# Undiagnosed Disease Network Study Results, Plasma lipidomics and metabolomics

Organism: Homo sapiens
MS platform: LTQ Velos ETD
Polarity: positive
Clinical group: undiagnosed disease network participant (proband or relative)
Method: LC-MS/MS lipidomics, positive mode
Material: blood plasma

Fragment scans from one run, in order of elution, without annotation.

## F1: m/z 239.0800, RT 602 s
ProductMz  INTENSITY
=====================
89.0848    16
97.0572    4
123.1081   8
133.0618   90
165.0885   20
168.0120   11
181.0649   18
195.1253   26
197.1907   17
211.1740   8
221.1192   100
223.1761   4

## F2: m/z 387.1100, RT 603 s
ProductMz  INTENSITY
=====================
149.0447   11
151.0414   6
163.0605   100
164.0602   14
165.0571   50
181.0711   19
183.0680   10
281.0513   7
282.0521   4
283.0484   29
299.0409   5
301.0590   18

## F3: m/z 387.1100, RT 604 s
ProductMz  INTENSITY
=====================
162.9894   100
164.0192   35
165.0150   70
180.9961   8
283.0822   5

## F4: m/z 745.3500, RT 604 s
ProductMz  INTENSITY
=====================
99.8866    6
102.9399   6
133.0858   30
177.1136   8
184.0734   100
185.0780   9
203.9895   7
245.0944   10
284.2983   7
347.1067   39
360.9079   7
401.2101   30
445.2174   9
476.2221   6
483.4193   6
542.4249   6
631.2335   29
687.2980   45

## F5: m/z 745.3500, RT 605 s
ProductMz  INTENSITY
=====================
184.0635   6
347.1660   5
357.2649   8
371.2089   5
401.2496   10
445.2224   20
503.3213   5
555.3598   4
647.4476   4
660.0873   13
661.0552   4
683.4963   9
685.5133   16
687.2154   100
709.7114   6
726.6138   12
727.5268   89
728.6122   40

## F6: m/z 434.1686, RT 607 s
ProductMz  INTENSITY
=====================
236.9888   31
385.0122   100
416.8741   27

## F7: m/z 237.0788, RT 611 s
ProductMz  INTENSITY
=====================
97.0872    9
104.0289   9
104.9929   10
107.0005   4
109.0611   15
123.1367   10
135.0160   10
167.1271   4
177.1942   13
179.0251   27
191.1017   15
193.0283   5
195.0986   4
195.9929   5
201.1136   38
204.9904   7
219.1484   100
219.7724   4

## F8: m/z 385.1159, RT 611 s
ProductMz  INTENSITY
=====================
149.0448   10
163.0603   100
181.0709   18
237.0792   5
281.0509   25
297.0454   5
299.0614   15

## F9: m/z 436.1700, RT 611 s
ProductMz  INTENSITY
=====================
163.0605   10
165.0579   9
237.0793   70
238.0800   26
239.0758   100
263.1565   5
388.7887   4
403.2872   4

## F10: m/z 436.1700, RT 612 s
ProductMz  INTENSITY
=====================
237.0198   10
238.0831   5
239.0181   20
386.1246   4
387.0188   100
417.2968   6
418.3381   10
419.0348   20

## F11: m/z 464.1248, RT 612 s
ProductMz  INTENSITY
=====================
115.0979   79
123.1166   100
123.1432   76
129.0819   76
176.0875   70
249.8312   69
328.8318   95
395.1358   77
400.2745   73
417.2471   74
461.9590   68

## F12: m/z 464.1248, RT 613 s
ProductMz  INTENSITY
=====================
151.0822   8
239.2675   8
351.1833   8
376.3754   9
379.0207   9
403.4174   13
404.3626   11
406.2144   25
409.4412   8
418.3132   10
421.3950   8
427.3177   9
429.0901   14
431.3513   17
432.3606   20
445.3264   94
446.3203   100
447.0981   72
